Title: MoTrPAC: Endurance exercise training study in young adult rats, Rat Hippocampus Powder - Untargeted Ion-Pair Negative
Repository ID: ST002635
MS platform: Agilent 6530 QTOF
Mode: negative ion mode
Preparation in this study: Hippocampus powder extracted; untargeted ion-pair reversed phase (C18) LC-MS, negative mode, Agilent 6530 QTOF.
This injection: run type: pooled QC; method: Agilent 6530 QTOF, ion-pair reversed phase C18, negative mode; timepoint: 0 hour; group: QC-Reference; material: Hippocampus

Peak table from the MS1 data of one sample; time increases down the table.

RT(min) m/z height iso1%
1.53 1024.987 6.5e2 -
1.53 1030.089 6.5e2 -
1.53 1158.142 6.2e2 -
1.53 852.209 5.9e2 -
1.54 140.012 1.9e3 -
1.54 982.989 1.6e3 -
1.54 486.077 1.2e3 -
1.54 116.073 1.2e3 -
1.54 466.013 1.2e3 -
1.54 982.011 9.1e2 -
1.54 832.144 9.1e2 -
1.54 1187.994 9.0e2 -
1.54 516.099 8.8e2 -
1.54 1013.030 6.7e2 -
1.54 905.035 6.4e2 -
1.56 605.115 1.7e3 -
1.56 790.097 1.6e3 -
1.56 444.032 1.5e3 -
1.56 931.118 1.3e3 -
1.56 969.064 1.3e3 -
1.56 239.938 1.2e3 -
1.56 953.097 1.1e3 -
1.56 1072.134 1.1e3 -
1.56 949.002 9.5e2 -
1.56 665.047 9.3e2 -
1.56 1148.035 8.9e2 -
1.56 320.075 8.2e2 -
1.56 823.950 7.7e2 -
1.56 585.052 7.5e2 -
1.56 850.028 7.2e2 -
1.56 1191.170 7.1e2 -
1.56 458.039 6.8e2 -
1.56 1171.101 6.6e2 -
1.56 487.995 6.4e2 -
1.56 1028.168 6.4e2 -
1.58 303.013 1.8e3 -
1.58 786.000 1.2e3 -
1.58 1050.153 1.1e3 -
1.58 927.017 1.0e3 -
1.58 889.068 9.4e2 -
